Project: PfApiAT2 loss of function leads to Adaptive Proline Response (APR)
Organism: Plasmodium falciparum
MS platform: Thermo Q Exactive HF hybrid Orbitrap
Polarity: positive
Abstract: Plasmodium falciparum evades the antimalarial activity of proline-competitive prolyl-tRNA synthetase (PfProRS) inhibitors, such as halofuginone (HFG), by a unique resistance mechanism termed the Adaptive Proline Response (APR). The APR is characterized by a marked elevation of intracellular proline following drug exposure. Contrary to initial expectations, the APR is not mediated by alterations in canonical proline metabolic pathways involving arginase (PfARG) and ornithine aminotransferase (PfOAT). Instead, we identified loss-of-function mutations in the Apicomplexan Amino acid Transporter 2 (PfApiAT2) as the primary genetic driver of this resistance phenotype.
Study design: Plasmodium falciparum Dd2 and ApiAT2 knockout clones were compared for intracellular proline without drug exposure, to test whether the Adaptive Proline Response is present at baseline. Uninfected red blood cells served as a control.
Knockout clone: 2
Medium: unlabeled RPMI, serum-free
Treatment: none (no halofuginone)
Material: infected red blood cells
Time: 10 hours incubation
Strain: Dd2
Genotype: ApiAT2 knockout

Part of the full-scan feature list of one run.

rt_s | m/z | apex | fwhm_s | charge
410 | 393.308 | 3.0e5 | 3 | -
410 | 184.170 | 4.2e5 | 4 | 1
411 | 102.091 | 2.4e5 | 20 | -
411 | 75.100 | 2.8e5 | 4 | -
411 | 386.326 | 5.5e5 | 4 | 1
412 | 118.065 | 6.7e5 | 4 | -
412 | 776.578 | 5.2e5 | 5 | -
412 | 778.593 | 3.9e5 | 4 | 1
412 | 173.130 | 2.4e6 | 4 | -
412 | 127.125 | 1.6e6 | 4 | -
412 | 678.505 | 1.1e6 | 4 | 1
412 | 210.050 | 4.5e5 | 4 | -
412 | 301.284 | 3.5e5 | 5 | 1
412 | 157.110 | 2.9e5 | 4 | 1
413 | 218.100 | 1.5e6 | 3 | 1
413 | 118.065 | 6.7e5 | 6 | -
413 | 196.118 | 3.4e5 | 3 | 1
413 | 83.060 | 6.8e5 | 4 | -
414 | 369.084 | 3.7e5 | 6 | -
414 | 101.071 | 2.7e6 | 6 | -
414 | 144.982 | 1.0e6 | 17 | 1
414 | 186.230 | 2.9e5 | 3 | -
414 | 564.358 | 2.9e5 | 4 | 1
414 | 284.330 | 1.9e6 | 29 | -
414 | 372.310 | 6.1e5 | 3 | 1
414 | 186.229 | 2.6e5 | 4 | -
414 | 87.055 | 4.5e5 | 10 | -
415 | 83.060 | 8.5e5 | 2 | 1
415 | 182.985 | 2.5e5 | 1 | -
415 | 147.076 | 1.8e6 | 9 | -
415 | 174.149 | 5.7e5 | 9 | -
415 | 141.958 | 3.1e5 | 1 | -
415 | 104.107 | 2.8e5 | 1 | -
415 | 201.123 | 2.8e5 | 4 | -
415 | 116.107 | 2.5e5 | 8 | -
416 | 72.081 | 5.6e5 | 9 | -
416 | 186.213 | 3.5e5 | 9 | -
416 | 139.131 | 1.3e6 | 2 | 1
416 | 130.097 | 3.7e5 | 5 | -
416 | 231.170 | 3.6e5 | 5 | -
416 | 75.100 | 4.8e5 | 3 | -
416 | 131.162 | 4.1e5 | 16 | -
417 | 72.081 | 6.1e5 | 2 | -
417 | 130.086 | 5.9e5 | 2 | -
417 | 124.087 | 2.7e6 | 1 | -
417 | 288.289 | 3.0e5 | 20 | -
417 | 336.316 | 2.8e5 | 28 | -
417 | 129.139 | 2.1e6 | 10 | 1
417 | 102.128 | 7.2e5 | 30 | 1
418 | 136.075 | 7.8e5 | 4 | 1
418 | 165.054 | 1.4e6 | 4 | 1
418 | 83.060 | 9.7e5 | 5 | -
418 | 230.140 | 4.6e5 | 10 | -
418 | 130.086 | 9.9e5 | 2 | -
418 | 226.045 | 6.6e5 | 4 | -
418 | 112.112 | 4.3e5 | 10 | -
418 | 285.334 | 3.9e5 | 29 | -
419 | 365.276 | 3.7e5 | 5 | 1
419 | 72.081 | 5.6e5 | 5 | 1
419 | 200.085 | 2.9e5 | 4 | -
419 | 344.298 | 3.0e5 | 4 | -
420 | 104.107 | 7.7e5 | 1 | -
420 | 247.166 | 5.5e5 | 10 | 1
420 | 182.985 | 3.6e5 | 1 | -
420 | 141.958 | 3.4e5 | 2 | -
420 | 202.216 | 1.6e6 | 30 | -
420 | 343.295 | 1.3e6 | 4 | -
420 | 83.060 | 8.2e5 | 4 | -
420 | 226.951 | 5.9e5 | 7 | -
420 | 204.226 | 5.6e5 | 9 | -
420 | 308.127 | 2.7e5 | 5 | 1
421 | 90.977 | 3.8e5 | 20 | -
421 | 86.096 | 2.6e5 | 2 | -
422 | 163.133 | 1.1e6 | 7 | -
422 | 118.065 | 6.3e5 | 21 | -
422 | 75.100 | 4.3e5 | 5 | -
422 | 90.408 | 3.4e5 | 1 | -
422 | 90.406 | 2.8e5 | 1 | -
423 | 246.090 | 1.8e6 | 3 | 1
423 | 163.133 | 1.1e6 | 8 | -
424 | 90.182 | 2.9e5 | 3 | -
424 | 90.183 | 5.3e5 | 4 | -
424 | 86.096 | 2.2e6 | 2 | -
424 | 90.091 | 4.6e5 | 6 | -
425 | 90.408 | 1.6e6 | 4 | -
425 | 90.520 | 8.1e5 | 4 | -
425 | 90.407 | 7.7e5 | 5 | -
425 | 214.085 | 4.7e5 | 2 | -
425 | 150.127 | 3.9e5 | 4 | -
425 | 90.518 | 3.6e5 | 5 | -
425 | 678.468 | 1.9e6 | 4 | 1
425 | 398.340 | 4.5e5 | 5 | 2
425 | 700.451 | 4.3e5 | 5 | 1
425 | 184.073 | 1.8e6 | 5 | -
425 | 799.667 | 1.3e6 | 4 | -
425 | 90.184 | 7.9e5 | 3 | -
425 | 694.463 | 4.6e5 | 4 | 1
425 | 90.296 | 3.7e5 | 4 | -
426 | 147.076 | 1.8e6 | 5 | 1
426 | 104.107 | 3.9e5 | 1 | -
426 | 101.071 | 1.1e6 | 5 | -
426 | 124.087 | 8.3e5 | 4 | -
427 | 787.665 | 2.2e6 | 4 | 1
427 | 797.651 | 2.7e5 | 4 | 1
427 | 133.105 | 1.2e6 | 4 | 1
427 | 676.453 | 6.4e5 | 5 | 1
427 | 87.100 | 4.1e5 | 4 | -
428 | 176.066 | 1.2e6 | 4 | -
428 | 783.635 | 7.4e5 | 4 | 1
428 | 214.079 | 2.9e5 | 36 | -
428 | 664.454 | 2.8e5 | 6 | -
429 | 192.159 | 7.4e5 | 4 | -
429 | 75.100 | 5.4e5 | 1 | -
429 | 760.637 | 3.3e5 | 5 | -
430 | 759.635 | 6.5e5 | 5 | -
430 | 72.081 | 3.9e5 | 4 | -
430 | 757.619 | 8.0e5 | 5 | 1
431 | 147.076 | 1.2e6 | 6 | -
431 | 75.100 | 1.2e6 | 1 | -
431 | 141.958 | 3.0e5 | 2 | -
431 | 228.097 | 2.6e5 | 4 | -
431 | 129.139 | 1.3e6 | 10 | 1
431 | 124.087 | 9.4e5 | 7 | -
431 | 733.616 | 7.8e5 | 7 | 1
431 | 186.213 | 3.0e5 | 10 | -
431 | 75.100 | 1.6e6 | 2 | -
431 | 118.123 | 4.9e5 | 11 | -
431 | 133.032 | 4.8e5 | 2 | -
431 | 186.213 | 3.2e5 | 11 | -
431 | 118.086 | 3.0e5 | 11 | -
431 | 182.985 | 2.9e5 | 3 | -
432 | 72.081 | 4.2e5 | 2 | -
432 | 150.058 | 1.6e6 | 3 | -
432 | 86.096 | 1.6e6 | 2 | -
432 | 666.433 | 7.3e5 | 4 | 1
432 | 186.218 | 5.3e5 | 12 | -
433 | 672.420 | 5.3e5 | 6 | 1
433 | 292.132 | 4.7e5 | 4 | -
433 | 75.100 | 1.4e6 | 3 | 1
433 | 83.060 | 5.7e5 | 10 | -
433 | 214.085 | 5.4e5 | 2 | -
433 | 214.081 | 3.0e5 | 10 | -
434 | 753.585 | 1.0e6 | 4 | 1
434 | 186.214 | 3.1e5 | 9 | -
435 | 176.066 | 8.6e5 | 4 | -
435 | 78.173 | 3.5e5 | 1 | -
435 | 706.591 | 1.9e6 | 5 | 1
435 | 163.133 | 9.7e5 | 8 | -
435 | 278.116 | 7.3e5 | 3 | -
435 | 751.570 | 6.5e5 | 3 | 1
435 | 107.070 | 2.5e5 | 30 | -
436 | 728.574 | 4.7e5 | 5 | -
436 | 260.123 | 8.9e5 | 3 | 1
436 | 144.982 | 8.3e5 | 9 | 1
436 | 114.092 | 2.5e5 | 11 | -
436 | 717.589 | 1.5e6 | 4 | 1
436 | 739.571 | 3.2e5 | 5 | -
436 | 715.573 | 2.4e5 | 5 | -
437 | 78.173 | 1.5e6 | 4 | -
437 | 78.172 | 6.8e5 | 2 | -
437 | 636.422 | 3.6e5 | 5 | 1
437 | 741.528 | 4.2e5 | 3 | 1
437 | 762.621 | 2.5e5 | 2 | 1
438 | 90.977 | 2.8e6 | 1 | -
438 | 86.096 | 1.1e6 | 3 | -
439 | 78.285 | 1.2e6 | 3 | -
439 | 80.616 | 7.5e5 | 2 | -
439 | 726.056 | 7.4e5 | 4 | 1
439 | 78.284 | 5.2e5 | 5 | -
439 | 80.615 | 3.1e5 | 4 | -
439 | 794.044 | 2.5e5 | 3 | 1
439 | 184.073 | 2.7e6 | 4 | 1
439 | 80.948 | 3.3e5 | 4 | -
439 | 677.557 | 3.2e5 | 4 | 1
439 | 80.728 | 2.9e5 | 5 | -
439 | 343.285 | 9.1e5 | 5 | 2
440 | 80.616 | 6.6e5 | 1 | -
440 | 442.260 | 3.2e5 | 3 | 2
440 | 689.557 | 2.5e6 | 3 | 1
440 | 216.922 | 7.2e5 | 3 | -
440 | 146.092 | 2.6e5 | 3 | -
440 | 723.539 | 2.3e6 | 4 | 1
440 | 104.107 | 1.7e6 | 2 | 1
440 | 791.526 | 6.1e5 | 4 | 1
441 | 123.092 | 6.0e5 | 3 | -
441 | 711.539 | 2.3e6 | 3 | 1
441 | 675.541 | 8.0e5 | 3 | 1
442 | 779.526 | 5.8e5 | 3 | 1
442 | 218.919 | 2.6e5 | 3 | -
442 | 697.523 | 2.2e6 | 3 | 1
442 | 765.510 | 8.3e5 | 3 | 1
442 | 232.115 | 2.9e5 | 5 | -
443 | 185.115 | 1.4e6 | 10 | 1
443 | 160.968 | 8.6e5 | 7 | -
443 | 568.892 | 6.3e5 | 7 | -
443 | 772.853 | 4.3e5 | 7 | -
443 | 737.858 | 2.4e5 | 7 | -
443 | 500.905 | 6.8e5 | 8 | -
443 | 70.540 | 4.7e5 | 7 | -
443 | 771.350 | 6.2e5 | 6 | -
443 | 362.916 | 6.2e5 | 7 | -
443 | 737.357 | 5.8e5 | 6 | -
443 | 93.203 | 2.9e5 | 7 | -
444 | 736.855 | 2.1e6 | 7 | -
444 | 771.852 | 1.2e6 | 7 | -
444 | 364.930 | 1.0e6 | 8 | -
444 | 132.003 | 7.5e5 | 8 | -
444 | 78.095 | 3.9e5 | 7 | -
444 | 85.649 | 3.4e5 | 5 | -
444 | 238.067 | 3.2e5 | 7 | -
444 | 703.363 | 5.5e5 | 5 | -
444 | 277.097 | 4.4e5 | 9 | -
444 | 636.879 | 5.0e5 | 7 | -
445 | 158.958 | 6.2e5 | 5 | -
445 | 226.929 | 3.5e5 | 7 | -
445 | 430.889 | 2.6e5 | 7 | -
445 | 159.967 | 2.2e6 | 8 | -
445 | 226.936 | 8.8e5 | 7 | -
445 | 158.957 | 7.0e5 | 8 | -
445 | 704.866 | 4.8e5 | 7 | -
445 | 304.058 | 3.1e5 | 7 | -
445 | 668.868 | 1.0e6 | 7 | 1
446 | 90.980 | 7.5e5 | 4 | -
446 | 499.904 | 1.7e6 | 7 | -
446 | 703.865 | 1.1e6 | 7 | -
446 | 74.096 | 7.1e5 | 2 | -
446 | 92.981 | 4.6e5 | 8 | -
446 | 226.969 | 3.4e5 | 7 | -
447 | 203.223 | 1.1e6 | 5 | 1
447 | 90.980 | 3.6e5 | 4 | -
447 | 102.128 | 2.2e6 | 1 | -
447 | 216.922 | 1.5e6 | 1 | -
447 | 90.973 | 7.0e5 | 2 | -
447 | 218.919 | 4.2e5 | 2 | -
447 | 420.884 | 3.5e5 | 2 | -
447 | 226.963 | 1.5e6 | 2 | -
449 | 186.212 | 2.8e5 | 2 | -
449 | 336.316 | 2.7e5 | 17 | -
450 | 103.131 | 2.3e6 | 1 | -
450 | 129.139 | 4.3e5 | 9 | -
450 | 72.081 | 4.8e5 | 3 | -
450 | 214.079 | 2.5e5 | 3 | -
451 | 186.213 | 3.3e5 | 4 | -
451 | 305.108 | 3.1e5 | 3 | 1
451 | 83.060 | 8.0e5 | 3 | -
451 | 283.126 | 6.3e5 | 3 | -
451 | 202.180 | 3.5e5 | 5 | -
451 | 327.089 | 2.9e5 | 3 | -
451 | 114.128 | 2.5e5 | 4 | -
451 | 261.144 | 1.2e6 | 3 | 1
452 | 145.108 | 2.8e5 | 4 | -
452 | 80.131 | 7.9e5 | 1 | -
452 | 72.081 | 2.0e6 | 2 | -
452 | 103.131 | 1.7e6 | 1 | -
452 | 104.107 | 4.3e5 | 7 | -
453 | 146.165 | 2.2e6 | 8 | -
453 | 118.123 | 8.9e5 | 3 | -
453 | 83.060 | 7.6e5 | 2 | 1
453 | 132.102 | 4.8e5 | 13 | -
453 | 255.095 | 3.4e5 | 3 | -
453 | 310.139 | 2.9e5 | 3 | -
453 | 277.076 | 2.8e5 | 2 | -
453 | 103.131 | 1.1e6 | 2 | -
453 | 233.113 | 7.2e5 | 2 | 1
453 | 186.214 | 3.4e5 | 5 | -
453 | 390.873 | 2.8e5 | 3 | -
453 | 313.074 | 2.8e5 | 3 | -
454 | 247.128 | 1.9e6 | 4 | 1
454 | 291.092 | 4.2e5 | 4 | 1
454 | 214.078 | 2.6e5 | 10 | -
454 | 298.024 | 1.2e6 | 3 | 1
454 | 269.110 | 8.0e5 | 4 | 1
454 | 83.060 | 6.6e5 | 2 | -
454 | 322.886 | 6.9e5 | 5 | -
454 | 254.899 | 9.3e5 | 5 | -
454 | 229.154 | 7.8e5 | 3 | 1
454 | 238.087 | 2.9e5 | 3 | -
455 | 306.074 | 2.0e6 | 3 | 1
455 | 232.917 | 2.0e6 | 6 | -
455 | 300.904 | 6.2e5 | 5 | -
455 | 377.148 | 2.9e5 | 2 | 1
455 | 125.130 | 2.9e5 | 3 | -
455 | 638.438 | 2.5e5 | 3 | 1
455 | 660.420 | 3.0e5 | 2 | 1
455 | 728.407 | 2.9e5 | 2 | 1
455 | 385.198 | 2.5e5 | 2 | -
455 | 157.097 | 5.4e5 | 4 | 1
455 | 147.076 | 4.2e5 | 8 | -
455 | 184.108 | 3.1e5 | 2 | -
456 | 172.094 | 2.9e5 | 7 | -
456 | 104.071 | 5.4e5 | 1 | -
456 | 760.582 | 5.3e5 | 1 | 1
456 | 788.613 | 2.8e5 | 1 | 1
456 | 137.045 | 5.2e5 | 5 | -
457 | 335.313 | 1.8e6 | 35 | -
457 | 284.888 | 1.5e6 | 5 | -
457 | 124.938 | 1.1e6 | 6 | -
457 | 349.053 | 7.2e5 | 5 | 1
457 | 371.035 | 6.6e5 | 5 | 1
457 | 306.870 | 5.3e5 | 5 | -
457 | 404.847 | 4.8e5 | 4 | -
457 | 186.213 | 4.1e5 | 7 | -
457 | 285.334 | 4.0e5 | 16 | -
457 | 374.857 | 3.9e5 | 5 | -
457 | 352.875 | 3.9e5 | 4 | -
457 | 230.139 | 3.9e5 | 10 | -
457 | 244.896 | 3.5e5 | 5 | -
457 | 183.974 | 3.4e5 | 5 | -
457 | 393.017 | 2.8e5 | 5 | -
457 | 86.060 | 4.3e5 | 2 | -
457 | 90.977 | 2.4e6 | 4 | -
457 | 166.116 | 3.9e5 | 11 | -
458 | 144.982 | 2.4e6 | 7 | -
458 | 382.865 | 9.6e5 | 4 | -
458 | 124.087 | 7.9e5 | 12 | -
458 | 118.065 | 7.0e5 | 19 | -
458 | 199.180 | 5.3e5 | 3 | 1
458 | 110.097 | 4.0e5 | 2 | -
458 | 186.230 | 3.7e5 | 10 | -
458 | 121.966 | 2.9e5 | 6 | -
458 | 214.100 | 2.7e5 | 10 | -
458 | 502.824 | 2.5e5 | 3 | -
458 | 202.216 | 1.7e6 | 12 | 1
458 | 87.044 | 1.2e6 | 1 | -
458 | 83.060 | 8.5e5 | 2 | -
458 | 72.081 | 6.4e5 | 2 | -
458 | 288.289 | 3.2e5 | 6 | 1
458 | 150.112 | 3.0e5 | 6 | -
458 | 83.060 | 8.4e5 | 1 | -
459 | 144.982 | 2.4e6 | 2 | 1
459 | 189.123 | 1.1e6 | 3 | -
459 | 118.086 | 7.7e5 | 3 | -
459 | 110.097 | 5.0e5 | 3 | 1
459 | 186.228 | 3.0e5 | 9 | -
460 | 158.922 | 1.7e6 | 1 | -
460 | 83.060 | 8.7e5 | 5 | -
460 | 278.880 | 7.6e5 | 2 | -
460 | 178.144 | 4.9e5 | 4 | -
460 | 75.100 | 4.0e5 | 13 | -
460 | 300.862 | 3.8e5 | 2 | -
460 | 398.839 | 3.3e5 | 2 | -
460 | 494.360 | 2.4e5 | 3 | -
460 | 514.305 | 2.6e5 | 3 | -
461 | 144.982 | 1.6e6 | 2 | -
461 | 174.896 | 1.3e6 | 1 | -
461 | 148.034 | 8.0e5 | 2 | -
461 | 522.355 | 7.3e5 | 3 | 1
461 | 248.891 | 5.6e5 | 3 | -
461 | 106.086 | 3.7e5 | 3 | -
461 | 260.185 | 3.4e5 | 3 | -
461 | 544.337 | 2.7e5 | 3 | 1
461 | 158.922 | 2.7e6 | 2 | -
461 | 560.310 | 1.5e6 | 2 | 1
461 | 105.074 | 9.9e5 | 2 | 1
461 | 242.925 | 8.0e5 | 3 | -
461 | 552.261 | 4.8e5 | 2 | 1
461 | 532.316 | 4.4e5 | 2 | 1
461 | 316.836 | 3.6e5 | 2 | -
461 | 186.214 | 3.6e5 | 9 | -
461 | 192.024 | 2.9e5 | 3 | -
461 | 214.081 | 2.6e5 | 3 | -
461 | 182.902 | 2.6e5 | 3 | -
461 | 164.008 | 8.7e5 | 2 | -
461 | 294.854 | 4.9e5 | 2 | -
461 | 214.079 | 2.7e5 | 10 | -
461 | 644.271 | 2.6e5 | 2 | 1
461 | 179.982 | 1.9e6 | 2 | 1
461 | 106.951 | 4.6e5 | 4 | -
462 | 198.876 | 6.1e5 | 3 | -
462 | 264.865 | 5.6e5 | 2 | -
462 | 348.826 | 4.1e5 | 2 | -
462 | 332.810 | 3.0e5 | 2 | -
462 | 258.899 | 1.5e6 | 3 | 1
462 | 518.300 | 7.9e5 | 3 | 1
462 | 310.828 | 2.6e5 | 3 | -
462 | 160.022 | 2.4e5 | 16 | -
462 | 480.344 | 3.5e5 | 3 | 1
462 | 280.839 | 8.8e5 | 4 | -
462 | 342.860 | 3.0e5 | 5 | -
463 | 364.800 | 7.3e5 | 8 | -
463 | 532.723 | 2.5e5 | 5 | -
463 | 276.871 | 1.6e6 | 7 | 1
463 | 176.894 | 9.3e5 | 8 | -
463 | 426.821 | 4.9e5 | 8 | -
463 | 448.761 | 3.6e5 | 7 | -
463 | 510.783 | 3.5e5 | 7 | -
463 | 360.832 | 3.2e5 | 6 | -
463 | 214.850 | 2.2e6 | 7 | -
463 | 296.812 | 1.3e6 | 6 | -
463 | 380.774 | 1.1e6 | 5 | -
463 | 104.107 | 7.5e5 | 7 | -
463 | 366.798 | 2.4e5 | 8 | -
463 | 382.771 | 4.1e5 | 5 | -
464 | 124.929 | 2.9e5 | 6 | -
464 | 294.842 | 7.2e5 | 4 | -
464 | 126.921 | 4.5e5 | 5 | -
464 | 298.810 | 4.2e5 | 5 | -
464 | 712.650 | 2.4e5 | 3 | -
464 | 542.731 | 2.7e6 | 4 | 1
464 | 442.795 | 1.4e6 | 6 | 1
